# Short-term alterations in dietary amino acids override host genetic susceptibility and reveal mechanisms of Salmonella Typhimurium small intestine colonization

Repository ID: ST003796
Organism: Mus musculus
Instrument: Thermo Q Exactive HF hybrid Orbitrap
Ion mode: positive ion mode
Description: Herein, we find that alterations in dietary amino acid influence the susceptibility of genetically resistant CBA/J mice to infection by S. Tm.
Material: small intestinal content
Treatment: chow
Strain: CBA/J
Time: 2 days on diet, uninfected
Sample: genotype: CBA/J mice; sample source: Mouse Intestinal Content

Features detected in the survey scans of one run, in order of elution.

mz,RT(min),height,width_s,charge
136.0482,3.35,6.3e5,10,-
742.4163,3.35,2.0e6,10,-
530.2976,3.35,1.2e6,14,-
512.2675,3.35,1.1e6,14,1
463.2364,3.35,4.2e5,2,-
113.7581,3.36,1.4e6,10,-
113.7567,3.36,5.9e5,10,-
462.2330,3.37,1.3e6,8,-
229.1293,3.37,4.4e5,3,-
631.3644,3.37,4.0e5,9,-
94.0653,3.38,2.8e6,3,1
114.3767,3.38,4.7e5,10,-
289.0467,3.38,3.8e5,5,-
743.4195,3.38,8.6e5,10,-
228.1222,3.39,1.9e6,8,-
114.3753,3.39,1.4e6,10,-
562.1667,3.39,4.0e5,7,-
227.1198,3.39,6.3e5,4,-
378.2385,3.40,5.2e5,14,-
767.4572,3.40,6.4e5,10,-
116.0728,3.40,5.9e5,9,-
467.1377,3.41,4.1e5,9,-
227.1330,3.41,3.9e5,3,-
265.1433,3.42,5.5e5,9,1
558.1717,3.42,4.1e5,6,-
86.0717,3.42,3.9e5,9,-
768.4603,3.42,3.6e5,8,-
527.2282,3.43,4.6e5,4,-
445.1127,3.44,1.9e6,10,-
448.0955,3.44,9.7e5,9,-
207.1380,3.44,5.2e5,10,-
466.1343,3.45,1.3e6,9,-
632.3021,3.45,4.7e5,5,-
102.1278,3.45,5.4e5,7,-
387.2011,3.45,4.8e5,10,-
449.2757,3.45,4.5e5,5,-
174.1489,3.45,2.4e6,4,1
446.1162,3.45,5.2e5,9,-
302.1961,3.45,3.8e5,5,-
271.0599,3.46,3.9e5,8,-
166.0724,3.46,1.5e6,7,-
374.1492,3.46,8.5e5,3,1
210.1125,3.46,5.0e5,7,-
769.3651,3.47,4.3e5,7,-
443.2976,3.47,3.6e5,3,-
265.1546,3.48,7.7e5,9,1
200.1030,3.49,4.4e5,5,-
776.3817,3.49,3.9e5,4,-
534.3488,3.49,4.5e5,3,-
261.0903,3.49,2.7e6,6,1
330.2386,3.49,1.5e6,6,-
342.2387,3.49,6.8e5,8,1
312.1301,3.53,1.2e6,8,-
533.3562,3.54,1.0e6,4,1
533.3478,3.54,3.1e6,12,1
300.1554,3.55,4.2e5,8,-
157.1012,3.55,7.2e5,5,-
307.0957,3.56,6.8e5,5,-
464.2738,3.56,4.2e5,4,-
560.3356,3.58,4.7e5,11,-
533.3766,3.59,8.7e5,3,-
533.2661,3.59,5.1e5,5,-
533.1003,3.59,4.4e5,19,-
126.0219,3.60,1.1e6,8,-
536.4732,3.60,5.4e5,20,-
159.1169,3.60,5.5e5,18,-
143.0856,3.60,5.5e5,6,-
533.3564,3.61,1.8e6,11,-
533.2876,3.61,1.2e6,7,-
227.1430,3.61,8.8e5,9,1
533.3700,3.62,8.8e5,4,-
131.0856,3.62,5.3e5,12,-
516.3182,3.62,5.2e5,11,-
174.1238,3.62,4.4e5,5,-
533.2947,3.62,2.0e6,18,-
185.1326,3.63,5.7e5,15,-
145.1013,3.63,5.8e5,19,-
143.0856,3.64,7.5e5,11,-
534.2976,3.64,6.2e5,12,-
533.0941,3.64,4.3e5,11,-
279.1703,3.64,3.7e5,13,-
130.0976,3.65,1.8e6,3,-
442.1642,3.65,7.4e5,6,-
338.2559,3.65,3.7e5,11,-
181.1012,3.65,3.6e5,13,-
501.2878,3.66,6.7e5,19,-
537.3370,3.66,3.6e5,14,-
133.3308,3.66,2.5e6,19,-
210.1359,3.66,4.4e5,16,-
130.0976,3.67,2.8e6,1,-
91.0545,3.67,6.9e5,13,-
114.6203,3.67,4.1e5,17,-
516.2739,3.67,4.8e5,2,-
133.5816,3.67,6.1e5,19,-
155.0856,3.67,5.9e5,15,-
129.0698,3.69,5.7e5,15,-
209.1326,3.69,1.9e6,18,-
464.2739,3.70,6.6e5,14,-
169.1013,3.70,6.6e5,15,-
105.0699,3.70,6.9e5,15,-
